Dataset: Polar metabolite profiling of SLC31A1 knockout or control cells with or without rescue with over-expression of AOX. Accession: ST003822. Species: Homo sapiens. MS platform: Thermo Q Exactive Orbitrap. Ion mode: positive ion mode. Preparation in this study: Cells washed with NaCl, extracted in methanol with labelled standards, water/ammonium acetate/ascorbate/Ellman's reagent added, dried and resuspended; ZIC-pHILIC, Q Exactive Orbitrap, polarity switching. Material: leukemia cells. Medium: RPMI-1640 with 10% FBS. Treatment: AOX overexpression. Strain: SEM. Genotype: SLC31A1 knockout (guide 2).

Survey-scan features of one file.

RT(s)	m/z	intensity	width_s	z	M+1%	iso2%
1077	938.275	2.6e5	16	2	85	-
1077	939.746	2.6e5	23	-	-	-
1077	762.758	2.5e5	19	-	-	-
1077	770.306	2.4e5	23	2	56	-
1077	528.851	2.4e5	15	-	-	-
1077	781.297	2.4e5	18	-	-	-
1077	462.877	2.3e5	18	-	-	-
1077	711.751	2.2e5	22	-	-	-
1077	907.272	2.1e5	25	2	146	-
1077	876.269	2.1e5	19	-	-	-
1077	750.294	2.1e5	10	-	-	-
1077	104.992	2.0e5	34	-	-	-
1077	793.760	2.0e5	10	-	-	-
1077	413.265	1.6e5	29	-	-	-
1077	355.928	1.3e5	19	-	-	-
1077	88.978	1.3e5	22	-	-	-
1077	421.900	1.1e5	22	-	-	-
1077	236.933	9.1e4	10	-	-	-
1077	88.977	6.9e4	18	-	-	-
1079	625.783	4.4e5	15	-	-	-
1079	656.799	4.0e5	16	-	-	-
1079	601.846	3.5e5	18	-	-	-
1079	855.757	3.5e5	15	-	-	-
1079	572.803	3.3e5	18	-	-	-
1079	886.757	3.3e5	23	-	-	-
1079	812.299	2.9e5	15	-	-	-
1079	603.819	2.6e5	23	-	-	-
1079	908.741	2.1e5	16	-	-	-
1079	697.315	2.1e5	18	-	-	-
1079	976.659	2.0e5	22	-	-	-
1079	75.200	2.0e5	19	-	-	-
1079	854.286	2.0e5	25	-	-	-
1079	960.250	1.9e5	16	-	-	-
1079	666.319	1.9e5	10	-	-	-
1079	969.268	1.7e5	18	-	-	-
1079	919.733	1.4e5	9	-	-	-
1079	73.196	1.4e5	18	-	-	-
1079	815.742	1.3e5	22	-	-	-
1079	398.839	1.2e5	26	-	-	-
1079	75.199	1.2e5	23	-	-	-
1079	91.420	1.2e5	22	-	-	-
1079	85.219	1.1e5	20	-	-	-
1079	761.285	1.1e5	16	-	-	-
1080	623.824	4.4e5	22	-	-	-
1080	499.827	3.6e5	25	-	-	-
1080	561.826	3.5e5	12	-	-	-
1080	740.780	2.9e5	18	-	-	-
1080	823.290	2.8e5	18	-	-	-
1080	249.965	2.7e5	23	-	-	-
1080	865.277	2.5e5	16	-	-	-
1080	539.848	2.3e5	23	-	-	-
1080	717.326	2.2e5	10	-	-	-
1080	949.259	2.1e5	9	-	-	-
1080	286.928	1.9e5	34	-	-	-
1080	70.315	1.8e5	13	-	-	-
1080	980.261	1.8e5	23	-	-	-
1080	77.643	1.6e5	19	-	-	-
1080	834.282	1.4e5	18	-	-	-
1080	70.754	1.4e5	22	-	-	-
1080	77.204	1.0e5	18	-	-	-
1080	73.195	8.8e4	18	-	-	-
1080	77.642	7.5e4	23	-	-	-
1082	875.768	4.5e5	25	-	-	-
1082	572.849	3.3e5	22	-	-	-
1082	302.904	2.1e5	28	-	-	-
1082	274.791	2.1e5	13	-	-	-
1082	885.289	2.0e5	16	-	-	-
1082	79.646	1.8e5	9	-	-	-
1082	915.791	1.5e5	10	-	-	-
1082	812.800	1.3e5	10	-	-	-
1082	171.099	1.3e5	25	-	-	-
1082	700.762	1.2e5	28	-	-	-
1082	100.752	1.1e5	12	-	-	-
1082	789.815	1.1e5	22	-	-	-
1083	274.898	4.6e5	26	-	-	-
1083	959.750	4.1e5	19	-	-	-
1083	801.808	3.7e5	22	-	-	-
1083	848.711	3.4e5	19	-	-	-
1083	870.695	3.4e5	23	-	-	-
1083	970.739	3.1e5	16	-	-	-
1083	234.823	2.6e5	13	-	-	-
1083	488.868	2.6e5	25	-	-	-
1083	168.938	2.6e5	23	-	-	-
1083	718.827	2.2e5	26	-	-	-
1083	843.294	2.1e5	18	-	-	-
1083	72.758	2.0e5	10	-	-	-
1083	317.915	1.8e5	19	-	-	-
1083	972.714	1.6e5	25	-	-	-
1083	266.172	1.2e5	16	-	-	-
1085	969.771	3.4e5	18	-	-	-
1085	128.942	3.0e5	25	-	-	-
1085	340.864	3.0e5	25	-	-	-
1085	771.776	2.7e5	19	-	-	-
1085	594.832	2.2e5	26	-	-	-
1085	235.011	2.0e5	10	-	-	-
1085	590.853	1.7e5	12	-	-	-
1085	484.895	1.7e5	40	-	-	-
1085	408.868	1.3e5	23	-	-	-
1085	927.283	1.3e5	16	-	-	-
1085	398.871	1.2e5	31	-	-	-
1085	292.908	1.0e5	21	-	-	-
1086	128.969	3.7e5	16	-	-	-
1086	709.778	2.8e5	22	-	-	-
1086	889.740	2.1e5	23	-	-	-
1086	315.905	1.3e5	12	-	-	-
1086	341.047	1.1e5	12	-	-	-
1087	180.964	3.8e5	25	-	-	-
1087	414.005	1.3e5	15	-	-	-
1087	329.004	1.2e5	12	-	-	-
1087	420.331	8.4e4	70	-	-	-
1089	378.878	1.1e5	13	-	-	-
1090	226.937	1.3e5	28	-	-	-
1090	81.045	5.9e4	24	-	-	-
1092	101.060	1.2e5	121	-	-	-
1092	185.092	1.1e5	113	-	-	-
1092	74.060	6.7e4	110	-	-	-
1093	147.169	1.1e5	88	-	-	-
1093	420.318	7.9e4	15	-	-	-
1093	788.782	7.7e4	10	-	-	-
1093	130.159	7.4e4	13	-	-	-
1095	746.795	1.3e5	6	-	-	-
1095	704.801	1.0e5	7	-	-	-
1095	903.767	9.7e4	10	-	-	-
1095	830.777	9.3e4	7	-	-	-
1095	433.330	7.0e4	108	-	-	-
1095	780.712	6.9e4	32	-	-	-
1095	75.055	4.7e4	108	-	-	-
1096	630.780	2.4e5	12	-	-	-
1096	206.943	6.9e4	13	-	-	-
1096	158.165	6.3e4	20	-	-	-
1096	714.734	5.3e4	9	-	-	-
1098	330.876	2.3e5	16	-	-	-
1098	754.777	2.2e5	12	-	-	-
1098	674.741	1.8e5	13	-	-	-
1098	652.764	1.7e5	13	-	-	-
1098	900.763	1.7e5	12	-	-	-
1098	710.816	1.5e5	12	-	-	-
1098	922.746	1.3e5	12	-	-	-
1098	736.745	1.1e5	12	-	-	-
1098	194.118	1.1e5	111	-	-	-
1098	798.742	1.0e5	13	-	-	-
1098	189.196	1.0e5	117	-	-	-
1098	860.740	8.9e4	6	-	-	-
1098	820.727	7.8e4	12	-	-	-
1098	464.817	7.7e4	15	-	-	-
1098	810.768	6.9e4	7	-	-	-
1098	794.797	6.4e4	9	-	-	-
1098	420.853	5.4e4	13	-	-	-
1098	758.727	5.2e4	18	-	-	-
1098	399.249	5.1e4	104	-	-	-
1099	670.801	3.4e5	12	-	-	-
1099	586.819	3.1e5	15	-	-	-
1099	608.802	3.0e5	12	-	-	-
1099	732.799	2.6e5	16	-	-	-
1099	546.803	2.6e5	12	-	-	-
1099	144.921	2.4e5	4	-	-	-
1099	608.776	2.1e5	10	-	-	-
1099	714.762	1.8e5	12	-	-	-
1099	838.758	1.5e5	10	-	-	-
1099	146.931	1.4e5	7	-	-	-
1099	436.840	1.4e5	13	-	-	-
1099	776.758	8.7e4	12	-	-	-
1099	144.880	8.6e4	27	-	-	-
1099	128.143	5.3e4	15	-	-	-
1101	568.782	4.5e5	13	-	-	-
1101	502.838	4.3e5	13	-	-	-
1101	542.858	4.3e5	15	-	-	-
1101	648.818	3.2e5	15	-	-	-
1101	524.820	3.1e5	13	-	-	-
1101	692.779	2.2e5	13	-	-	-
1101	816.781	1.6e5	10	-	-	-
1101	984.744	1.3e5	12	-	-	-
1101	626.835	1.2e5	13	-	-	-
1101	112.112	1.1e5	12	-	-	-
1101	144.919	1.0e5	7	-	-	-
1101	916.737	9.5e4	13	-	-	-
1101	668.738	9.1e4	15	-	-	-
1101	160.181	5.5e4	102	-	-	-
1101	261.131	5.3e4	7	-	-	-
1101	138.091	5.2e4	104	-	-	-
1101	273.167	5.0e4	24	-	-	-
1101	332.894	4.8e4	7	-	-	-
1101	222.112	4.5e4	32	-	-	-
1101	650.818	3.6e4	10	-	-	-
1102	228.910	4.4e5	21	-	-	-
1102	396.872	4.1e5	15	-	-	-
1102	94.929	3.9e5	6	-	-	-
1102	564.836	3.3e5	16	-	-	-
1102	562.774	1.4e5	14	-	-	-
1102	624.772	1.3e5	17	-	-	-
1102	832.754	1.1e5	12	-	-	-
1102	770.751	1.1e5	12	-	-	-
1102	624.746	1.0e5	14	-	-	-
1102	708.753	1.0e5	14	-	-	-
1102	690.716	9.9e4	15	-	-	-
1102	854.731	8.5e4	13	-	-	-
1102	144.982	8.4e4	107	-	-	-
1102	374.891	7.9e4	17	-	-	-
1102	458.874	7.9e4	10	-	-	-
1102	938.721	7.4e4	9	-	-	-
1102	642.808	7.2e4	12	-	-	-
1102	752.714	5.9e4	17	-	-	-
1102	202.180	5.2e4	101	-	-	-
1102	452.814	4.8e4	17	-	-	-
1102	504.811	4.2e4	7	-	-	-
1102	394.851	3.4e4	12	-	-	-
1104	518.786	2.6e5	15	-	-	-
1104	144.933	2.6e5	21	-	-	-
1104	584.756	2.4e5	14	-	-	-
1104	686.771	1.6e5	15	-	-	-
1104	602.793	1.5e5	17	-	-	-
1104	748.769	1.2e5	15	-	-	-
1104	144.974	1.2e5	17	-	-	-
1104	646.755	1.1e5	14	-	-	-
1104	730.737	8.5e4	17	-	-	-
1104	226.911	4.9e4	18	-	-	-
1104	814.719	4.6e4	15	-	-	-
1104	90.055	4.4e4	21	-	-	-
1104	160.016	3.9e4	62	-	-	-
1104	836.697	3.5e4	17	-	-	-
1105	456.811	2.5e5	20	-	-	-
1105	518.812	2.1e5	18	-	-	-
1105	540.795	1.5e5	18	-	-	-
1105	786.726	7.7e4	23	-	-	-
1105	764.743	7.2e4	26	-	-	-
1105	346.849	6.2e4	21	-	-	-
1105	436.826	5.6e4	23	-	-	-
1105	330.863	4.9e4	23	-	-	-
1105	954.687	4.3e4	12	-	-	-
1105	560.827	4.2e4	20	-	-	-
1105	830.693	4.0e4	9	-	-	-
1105	331.001	3.7e4	46	-	-	-
1105	314.889	3.6e4	29	-	-	-
1105	206.066	3.2e4	20	-	-	-
1107	308.855	3.4e5	20	-	-	-
1107	496.830	2.8e5	20	-	-	-
1107	558.828	2.8e5	18	-	-	-
1107	80.954	2.6e5	27	-	-	-
1107	580.811	1.8e5	18	-	-	-
1107	664.793	1.6e5	17	-	-	-
1107	284.876	1.4e5	21	-	-	-
1107	618.764	1.1e5	21	-	-	-
1107	724.728	9.0e4	18	-	-	-
1107	746.712	7.3e4	17	-	-	-
1107	178.123	7.2e4	17	-	-	-
1107	848.725	7.0e4	11	-	-	-
1107	122.945	6.8e4	21	-	-	-
1107	144.936	6.3e4	29	-	-	-
1107	188.092	5.9e4	107	-	-	-
1107	802.700	5.9e4	23	-	-	-
1107	112.039	5.7e4	96	-	-	-
1107	520.785	5.4e4	11	-	-	-
1107	308.881	5.0e4	24	-	-	-
1107	640.720	4.6e4	26	-	-	-
1107	742.764	4.5e4	20	-	-	-
1107	135.102	4.4e4	101	-	-	-
1107	79.990	4.3e4	18	-	-	-
1107	458.810	4.3e4	15	-	-	-
1107	452.320	4.2e4	9	-	-	-
1107	246.882	4.1e4	14	-	-	-
1107	582.809	4.1e4	14	-	-	-
1107	170.118	3.4e4	95	-	-	-
1108	428.794	4.5e5	23	-	-	-
1108	494.767	3.5e5	24	-	-	-
1108	328.865	3.2e5	21	-	-	-
1108	434.829	3.0e5	20	-	-	-
1108	144.921	2.8e5	14	-	-	-
1108	412.846	2.0e5	21	-	-	-
1108	240.886	1.7e5	20	-	-	-
1108	574.803	1.7e5	18	-	-	-
1108	472.785	1.6e5	21	-	-	-
1108	534.761	1.5e5	18	-	-	-
1108	702.745	1.5e5	26	-	-	-
1108	600.730	1.3e5	29	-	-	-
1108	680.762	1.2e5	26	-	-	-
1108	640.746	1.2e5	20	-	-	-
1108	144.882	1.1e5	26	-	-	-
1108	160.894	1.1e5	12	-	-	-
1108	534.786	1.0e5	23	-	-	-
1108	430.793	9.5e4	23	-	-	-
1108	556.765	8.9e4	21	-	-	-
1108	662.730	8.9e4	29	-	-	-
1108	352.844	8.5e4	20	-	-	-
1108	496.765	6.7e4	27	-	-	-
1108	740.703	6.0e4	20	-	-	-
1108	678.699	5.8e4	20	-	-	-
1108	572.740	5.6e4	17	-	-	-
1108	684.708	5.4e4	27	-	-	-
1108	500.869	4.7e4	32	-	-	-
1108	514.802	4.5e4	17	-	-	-
1108	474.847	4.5e4	20	-	-	-
1108	576.802	4.3e4	21	-	-	-
1108	520.810	4.3e4	8	-	-	-
1108	602.729	4.0e4	8	-	-	-
1108	150.027	3.8e4	59	-	-	-
1108	186.924	3.8e4	20	-	-	-
1108	598.784	3.8e4	20	-	-	-
1108	390.865	3.7e4	20	-	-	-
1108	143.082	3.6e4	95	-	-	-
1108	393.289	3.5e4	96	-	-	-
1108	131.107	3.3e4	74	-	-	-
1108	642.720	3.0e4	11	-	-	-
1110	366.820	2.7e5	20	-	-	-
1110	144.922	2.2e5	17	-	-	-
1110	450.803	2.0e5	18	-	-	-
1110	146.932	1.7e5	15	-	-	-
1110	344.839	1.6e5	20	-	-	-
1110	512.804	1.6e5	20	-	-	-
1110	578.748	1.1e5	15	-	-	-
1110	616.701	9.8e4	23	-	-	-
1110	528.778	8.5e4	15	-	-	-
1110	718.719	8.0e4	18	-	-	-
1110	550.761	6.5e4	15	-	-	-
1110	120.066	6.1e4	108	-	-	-
1110	658.783	4.8e4	11	-	-	-
1110	498.829	4.7e4	23	-	-	-
1110	313.143	4.6e4	54	-	-	-
1110	818.675	4.6e4	18	-	-	-
1110	762.680	4.3e4	23	-	-	-
1110	864.698	3.8e4	24	-	-	-
1110	852.671	3.7e4	20	-	-	-
1110	756.670	3.7e4	18	-	-	-
1110	474.783	3.6e4	20	-	-	-
1111	202.892	3.3e5	21	-	-	-
1111	260.857	1.6e5	18	-	-	-
1111	390.800	1.4e5	21	-	-	-
1111	466.777	6.9e4	18	-	-	-
1111	102.128	5.5e4	108	-	-	-
1111	406.774	5.4e4	15	-	-	-
1111	490.822	3.6e4	15	-	-	-
1111	552.733	3.3e4	9	-	-	-
1111	490.758	3.0e4	6	-	-	-
1113	216.868	4.3e5	18	-	-	-
1113	298.813	2.9e5	18	-	-	-
1113	338.804	2.6e5	15	-	-	-
1113	404.776	2.1e5	18	-	-	-
1113	510.741	2.0e5	21	-	-	-
1113	244.883	1.9e5	20	-	-	-
1113	144.935	1.6e5	23	-	-	-
1113	596.785	1.2e5	23	-	-	-
1113	218.866	1.0e5	17	-	-	-
1113	196.938	8.9e4	37	-	-	-
1113	156.945	8.2e4	38	-	-	-
1113	488.759	7.5e4	17	-	-	-
1113	634.739	7.3e4	20	-	-	-
1113	368.818	7.1e4	14	-	-	-
1113	550.735	6.9e4	21	-	-	-
1113	307.861	6.7e4	23	-	-	-
1113	590.777	6.6e4	20	-	-	-
1113	594.723	6.4e4	21	-	-	-
1113	160.955	6.0e4	15	-	-	-
1113	628.730	4.6e4	14	-	-	-
1113	784.663	4.5e4	23	-	-	-
1113	886.682	4.5e4	24	-	-	-
1113	700.681	4.2e4	23	-	-	-
1113	722.665	4.1e4	20	-	-	-
1113	116.071	4.0e4	101	-	-	-
1113	148.060	3.9e4	85	-	-	-
1113	384.793	3.8e4	12	-	-	-
1113	276.831	3.7e4	9	-	-	-
1113	566.706	3.4e4	12	-	-	-
1113	262.855	3.4e4	14	-	-	-
1113	712.710	3.2e4	12	-	-	-
1113	429.238	3.1e4	21	-	-	-
1114	96.928	2.5e5	18	-	-	-
1114	444.769	1.5e5	17	-	-	-
1114	160.896	1.1e5	11	-	-	-
1114	160.908	1.1e5	15	-	-	-
1114	382.794	1.0e5	17	-	-	-
1114	300.811	9.9e4	14	-	-	-
1114	172.133	9.0e4	110	-	-	-
1114	340.803	7.9e4	14	-	-	-
1114	526.715	6.8e4	11	-	-	-
1114	696.736	6.7e4	21	-	-	-
1114	444.794	6.4e4	17	-	-	-
1114	138.919	5.5e4	23	-	-	-
1114	512.739	5.2e4	20	-	-	-
1114	446.767	4.8e4	17	-	-	-
1114	149.071	4.8e4	102	-	-	-
1114	734.693	4.6e4	14	-	-	-
1114	360.813	4.5e4	14	-	-	-
1114	460.743	4.0e4	17	-	-	-
1114	420.750	3.9e4	15	-	-	-
1114	354.779	3.8e4	12	-	-	-
1114	970.664	3.8e4	20	-	-	-
1114	650.712	3.6e4	11	-	-	-
1114	238.891	3.3e4	17	-	-	-
1114	716.656	3.0e4	17	-	-	-
1116	428.820	1.5e5	21	-	-	-
1116	164.898	9.1e4	24	-	-	-
1116	612.755	7.6e4	18	-	-	-
1116	656.721	6.4e4	18	-	-	-
1116	160.847	5.2e4	15	-	-	-
1116	180.872	4.8e4	15	-	-	-
1116	504.733	3.8e4	9	-	-	-
1116	346.837	3.7e4	18	-	-	-
1116	846.662	3.7e4	20	-	-	-
1116	796.688	3.5e4	21	-	-	-
1116	159.186	3.4e4	87	-	-	-
1116	230.140	3.0e4	93	-	-	-
